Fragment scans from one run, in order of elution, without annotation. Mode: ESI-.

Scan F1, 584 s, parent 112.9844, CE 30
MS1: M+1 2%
INTENSE (50-100%): 70.894,79.035,97.888,98.000,102.915

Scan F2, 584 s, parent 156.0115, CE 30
INTENSE (50-100%): 156.011
MODERATE (10-50%): 92.049
FAINT (0-10%): 79.980,84.029,88.003,129.044

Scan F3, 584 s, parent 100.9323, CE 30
INTENSE (50-100%): 99.925,100.932
FAINT (0-10%): 100.953

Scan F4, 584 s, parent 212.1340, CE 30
INTENSE (50-100%): 148.112
MODERATE (10-50%): 92.049,136.043,141.000,146.097,156.012

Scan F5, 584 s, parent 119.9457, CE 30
INTENSE (50-100%): 100.335

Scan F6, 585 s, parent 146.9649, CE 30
INTENSE (50-100%): 101.458,111.212

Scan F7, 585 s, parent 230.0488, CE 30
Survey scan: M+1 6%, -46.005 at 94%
INTENSE (50-100%): 184.044,217.611
MODERATE (10-50%): 71.311,71.776,74.416,83.408,87.171,97.743,113.388,114.156,117.276,117.947,206.332,212.363

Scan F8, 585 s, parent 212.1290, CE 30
INTENSE (50-100%): 148.112
MODERATE (10-50%): 92.049,136.043,141.001,146.097,156.012

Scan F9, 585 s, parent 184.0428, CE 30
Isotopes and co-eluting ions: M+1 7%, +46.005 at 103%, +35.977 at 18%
INTENSE (50-100%): 184.043
MODERATE (10-50%): 166.032
FAINT (0-10%): 76.969,94.979,157.051,182.027

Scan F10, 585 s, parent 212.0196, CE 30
INTENSE (50-100%): 148.112
MODERATE (10-50%): 92.049,136.043,141.000,146.097,156.012
FAINT (0-10%): 134.027

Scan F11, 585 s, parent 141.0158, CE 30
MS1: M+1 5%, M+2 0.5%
INTENSE (50-100%): 95.340

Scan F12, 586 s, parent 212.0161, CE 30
INTENSE (50-100%): 148.112
MODERATE (10-50%): 92.049,136.043,141.001,146.097,156.011

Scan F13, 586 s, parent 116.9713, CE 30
INTENSE (50-100%): 99.925
FAINT (0-10%): 90.008

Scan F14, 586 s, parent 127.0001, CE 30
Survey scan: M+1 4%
INTENSE (50-100%): 83.023,88.740

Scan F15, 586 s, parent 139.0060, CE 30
INTENSE (50-100%): 96.959
MODERATE (10-50%): 139.006
FAINT (0-10%): 103.887,116.713,130.430

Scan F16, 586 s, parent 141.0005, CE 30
INTENSE (50-100%): 73.798,100.675,113.159

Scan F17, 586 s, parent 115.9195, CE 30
INTENSE (50-100%): 115.920
MODERATE (10-50%): 89.013,99.924
FAINT (0-10%): 93.125

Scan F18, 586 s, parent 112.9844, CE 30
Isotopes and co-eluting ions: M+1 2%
INTENSE (50-100%): 77.878,90.294,90.313,110.180

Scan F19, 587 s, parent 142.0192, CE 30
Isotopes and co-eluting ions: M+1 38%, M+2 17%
INTENSE (50-100%): 108.867,120.653,134.346

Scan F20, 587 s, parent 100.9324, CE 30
INTENSE (50-100%): 99.925,100.932

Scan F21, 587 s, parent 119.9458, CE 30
INTENSE (50-100%): 120.055
MODERATE (10-50%): 120.019

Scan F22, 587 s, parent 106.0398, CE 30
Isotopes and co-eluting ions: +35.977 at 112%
INTENSE (50-100%): 106.040
FAINT (0-10%): 97.769

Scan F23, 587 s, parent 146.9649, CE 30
INTENSE (50-100%): 83.191,87.765,117.764

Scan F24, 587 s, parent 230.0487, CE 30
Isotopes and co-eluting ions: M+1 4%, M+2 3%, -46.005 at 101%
INTENSE (50-100%): 184.043
MODERATE (10-50%): 71.662,82.730,114.813,217.603,217.624

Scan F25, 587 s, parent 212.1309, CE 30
INTENSE (50-100%): 148.112
MODERATE (10-50%): 92.049,136.043,141.000,146.096,156.011
FAINT (0-10%): 134.027

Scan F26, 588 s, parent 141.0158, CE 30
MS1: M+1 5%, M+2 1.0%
INTENSE (50-100%): 79.880,101.690

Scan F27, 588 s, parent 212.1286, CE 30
INTENSE (50-100%): 148.112
MODERATE (10-50%): 92.049,136.043,141.000,146.097,156.011

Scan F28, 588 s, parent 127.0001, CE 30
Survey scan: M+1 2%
INTENSE (50-100%): 74.092,114.337,121.769

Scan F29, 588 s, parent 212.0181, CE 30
INTENSE (50-100%): 148.112
MODERATE (10-50%): 92.049,136.043,141.001,146.097,156.011

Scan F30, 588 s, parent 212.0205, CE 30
INTENSE (50-100%): 148.112
MODERATE (10-50%): 92.049,136.043,141.000,146.097,156.011
FAINT (0-10%): 134.027

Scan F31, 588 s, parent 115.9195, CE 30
INTENSE (50-100%): 115.920
MODERATE (10-50%): 89.013,99.925
FAINT (0-10%): 72.970

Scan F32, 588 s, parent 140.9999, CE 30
INTENSE (50-100%): 80.388,135.498

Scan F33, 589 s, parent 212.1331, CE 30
INTENSE (50-100%): 148.112
MODERATE (10-50%): 92.049,136.043,141.000,146.096,156.012
FAINT (0-10%): 134.027,212.133

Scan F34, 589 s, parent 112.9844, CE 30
INTENSE (50-100%): 70.465,71.383,76.318,94.463,95.120,107.676

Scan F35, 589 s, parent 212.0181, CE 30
INTENSE (50-100%): 148.112
MODERATE (10-50%): 92.049,136.043,141.000,146.097,156.012
FAINT (0-10%): 134.027

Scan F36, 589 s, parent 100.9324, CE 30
INTENSE (50-100%): 99.925,100.932
FAINT (0-10%): 100.953

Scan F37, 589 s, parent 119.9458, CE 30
INTENSE (50-100%): 72.202,78.827,92.394,94.876,113.389,115.159

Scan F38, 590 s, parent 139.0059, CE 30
INTENSE (50-100%): 96.959
MODERATE (10-50%): 139.006

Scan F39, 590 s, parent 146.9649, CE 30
INTENSE (50-100%): 81.720,100.611,126.322

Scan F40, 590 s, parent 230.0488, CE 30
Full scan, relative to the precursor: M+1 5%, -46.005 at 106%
INTENSE (50-100%): 184.042,217.624
MODERATE (10-50%): 142.745,201.352,203.974

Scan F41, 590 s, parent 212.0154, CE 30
INTENSE (50-100%): 148.112
MODERATE (10-50%): 92.049,136.043,141.000,146.096,156.011
FAINT (0-10%): 134.027

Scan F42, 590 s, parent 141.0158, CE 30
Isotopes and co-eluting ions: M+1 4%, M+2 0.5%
INTENSE (50-100%): 103.210,135.284

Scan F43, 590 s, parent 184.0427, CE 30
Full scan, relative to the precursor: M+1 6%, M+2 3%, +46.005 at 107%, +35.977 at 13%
INTENSE (50-100%): 184.043
MODERATE (10-50%): 166.032
FAINT (0-10%): 76.969,94.979,157.051,164.016,182.027

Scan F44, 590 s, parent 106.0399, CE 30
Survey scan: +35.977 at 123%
INTENSE (50-100%): 106.040
FAINT (0-10%): 81.942,85.814

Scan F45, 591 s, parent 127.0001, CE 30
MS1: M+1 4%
INTENSE (50-100%): 85.402,96.456

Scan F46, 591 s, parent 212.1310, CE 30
INTENSE (50-100%): 148.112
MODERATE (10-50%): 92.049,136.043,141.000,146.097,156.011

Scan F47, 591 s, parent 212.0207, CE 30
INTENSE (50-100%): 148.112
MODERATE (10-50%): 92.049,136.043,141.000,146.097,156.012

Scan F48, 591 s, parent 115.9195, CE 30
INTENSE (50-100%): 115.919
MODERATE (10-50%): 89.013,99.925

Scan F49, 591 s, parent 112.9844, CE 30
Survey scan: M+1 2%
INTENSE (50-100%): 73.136

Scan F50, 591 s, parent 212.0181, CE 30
INTENSE (50-100%): 148.112
MODERATE (10-50%): 92.049,136.042,141.000,146.097,156.011

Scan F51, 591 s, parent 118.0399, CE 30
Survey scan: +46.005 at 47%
INTENSE (50-100%): 118.040
MODERATE (10-50%): 91.029,100.925

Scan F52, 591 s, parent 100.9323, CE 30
INTENSE (50-100%): 99.925,100.932
FAINT (0-10%): 101.139

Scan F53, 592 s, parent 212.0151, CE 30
INTENSE (50-100%): 148.112
MODERATE (10-50%): 92.049,136.043,141.001,146.097,156.012

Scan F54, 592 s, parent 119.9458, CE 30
INTENSE (50-100%): 93.295,101.789,119.945

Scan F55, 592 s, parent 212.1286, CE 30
INTENSE (50-100%): 148.112
MODERATE (10-50%): 92.049,136.043,141.001,146.097,156.012
FAINT (0-10%): 134.027

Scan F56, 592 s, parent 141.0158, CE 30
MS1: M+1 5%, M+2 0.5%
INTENSE (50-100%): 81.914,83.955,86.051,87.969,90.060,92.920,94.957,97.882,98.940,100.011,124.105,124.853,126.114,126.124

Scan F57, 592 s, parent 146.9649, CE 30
INTENSE (50-100%): 80.591,121.344

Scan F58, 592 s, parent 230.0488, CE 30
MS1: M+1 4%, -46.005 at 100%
INTENSE (50-100%): 184.043,218.101
MODERATE (10-50%): 76.888,218.123

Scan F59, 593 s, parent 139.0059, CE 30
INTENSE (50-100%): 96.959
MODERATE (10-50%): 139.006
FAINT (0-10%): 70.282,72.334

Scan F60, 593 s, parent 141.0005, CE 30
INTENSE (50-100%): 70.087,72.490,84.524

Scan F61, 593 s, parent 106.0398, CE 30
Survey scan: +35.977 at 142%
INTENSE (50-100%): 106.040
FAINT (0-10%): 76.336,94.174

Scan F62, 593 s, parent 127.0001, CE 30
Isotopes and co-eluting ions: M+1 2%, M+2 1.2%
INTENSE (50-100%): 77.669

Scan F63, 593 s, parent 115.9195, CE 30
INTENSE (50-100%): 115.920
MODERATE (10-50%): 99.925
FAINT (0-10%): 89.013

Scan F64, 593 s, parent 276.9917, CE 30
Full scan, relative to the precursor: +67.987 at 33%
INTENSE (50-100%): 112.984,127.000
MODERATE (10-50%): 127.037
FAINT (0-10%): 75.880,104.132,116.927,158.129

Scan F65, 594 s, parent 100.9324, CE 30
INTENSE (50-100%): 100.932
FAINT (0-10%): 83.930

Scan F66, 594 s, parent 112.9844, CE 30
INTENSE (50-100%): 79.464,87.091,90.592,104.060

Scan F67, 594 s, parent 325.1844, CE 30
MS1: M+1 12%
INTENSE (50-100%): 325.184
FAINT (0-10%): 92.927,93.014,104.992,183.011,220.749,220.771,248.250

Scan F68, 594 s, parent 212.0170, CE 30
INTENSE (50-100%): 148.112
MODERATE (10-50%): 92.049,136.043,141.001,146.096,156.012
FAINT (0-10%): 134.027,212.015

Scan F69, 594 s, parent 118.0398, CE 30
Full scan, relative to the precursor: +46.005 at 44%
INTENSE (50-100%): 118.038
MODERATE (10-50%): 75.889,91.029,100.925

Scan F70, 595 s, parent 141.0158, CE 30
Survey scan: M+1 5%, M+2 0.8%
INTENSE (50-100%): 71.889,81.090,83.035,91.100,91.120,94.053,98.954,115.940,137.056,141.019

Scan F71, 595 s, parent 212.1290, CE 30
INTENSE (50-100%): 148.112
MODERATE (10-50%): 92.049,136.043,141.000,146.097,156.011

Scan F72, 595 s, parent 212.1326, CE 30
INTENSE (50-100%): 148.112
MODERATE (10-50%): 92.049,136.043,141.000,146.097,156.011

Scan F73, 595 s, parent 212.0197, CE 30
INTENSE (50-100%): 148.112
MODERATE (10-50%): 92.049,136.043,141.001,146.096,156.011

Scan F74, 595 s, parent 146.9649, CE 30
INTENSE (50-100%): 127.188

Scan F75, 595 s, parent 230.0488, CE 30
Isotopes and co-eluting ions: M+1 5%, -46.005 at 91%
INTENSE (50-100%): 130.835,184.044
MODERATE (10-50%): 74.025,84.079,146.833

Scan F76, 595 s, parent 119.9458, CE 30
INTENSE (50-100%): 76.543,77.307,99.959,119.945

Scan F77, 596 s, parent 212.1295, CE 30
INTENSE (50-100%): 148.112
MODERATE (10-50%): 92.049,136.043,141.000,146.096,156.011
FAINT (0-10%): 134.027

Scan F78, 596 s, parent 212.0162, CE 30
INTENSE (50-100%): 148.112
MODERATE (10-50%): 92.049,136.043,141.000,146.096,156.011
FAINT (0-10%): 134.027,212.012

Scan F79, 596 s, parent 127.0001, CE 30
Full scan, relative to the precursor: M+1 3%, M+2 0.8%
INTENSE (50-100%): 93.442

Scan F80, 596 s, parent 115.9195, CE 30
INTENSE (50-100%): 115.919
MODERATE (10-50%): 89.013,99.924

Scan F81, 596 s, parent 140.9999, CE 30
INTENSE (50-100%): 107.025,118.503,123.962

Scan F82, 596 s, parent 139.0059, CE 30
INTENSE (50-100%): 96.959
MODERATE (10-50%): 139.007
FAINT (0-10%): 77.846,111.348,132.079

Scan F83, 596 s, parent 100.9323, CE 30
INTENSE (50-100%): 99.925,100.932
FAINT (0-10%): 99.904

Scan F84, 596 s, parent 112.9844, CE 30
INTENSE (50-100%): 76.030,76.989,79.979,80.969,85.084,102.063,106.934,111.079

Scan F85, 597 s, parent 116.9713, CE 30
INTENSE (50-100%): 99.925
FAINT (0-10%): 76.027,90.009

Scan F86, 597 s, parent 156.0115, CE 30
INTENSE (50-100%): 156.011
MODERATE (10-50%): 92.049
FAINT (0-10%): 78.972,79.980,88.003,129.045

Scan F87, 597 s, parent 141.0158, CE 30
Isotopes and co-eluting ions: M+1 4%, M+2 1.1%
INTENSE (50-100%): 73.149,76.344,82.382,84.093,84.285,124.941

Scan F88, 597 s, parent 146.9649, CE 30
INTENSE (50-100%): 102.378,109.542

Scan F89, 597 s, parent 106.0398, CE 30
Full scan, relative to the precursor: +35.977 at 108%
INTENSE (50-100%): 106.040
FAINT (0-10%): 70.458,71.649,77.126,89.438

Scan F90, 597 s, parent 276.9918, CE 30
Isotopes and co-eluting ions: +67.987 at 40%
INTENSE (50-100%): 112.985,127.000
FAINT (0-10%): 95.885,100.932,116.927,127.037,141.016,168.094,179.844,256.867,258.866

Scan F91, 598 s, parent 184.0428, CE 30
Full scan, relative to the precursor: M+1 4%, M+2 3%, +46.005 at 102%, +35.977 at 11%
INTENSE (50-100%): 184.043
MODERATE (10-50%): 166.032
FAINT (0-10%): 76.969,78.984,94.980,113.925,157.050,182.027

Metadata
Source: Homo sapiens
MS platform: Thermo Q Exactive HF hybrid Orbitrap
Run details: mass range: lowmz; genotype: HADHA mutant; method: reversed phase C18, negative mode; treatment: fatty acid supplementation; time: 12 days; material: iPSC-derived cardiomyocytes
Title: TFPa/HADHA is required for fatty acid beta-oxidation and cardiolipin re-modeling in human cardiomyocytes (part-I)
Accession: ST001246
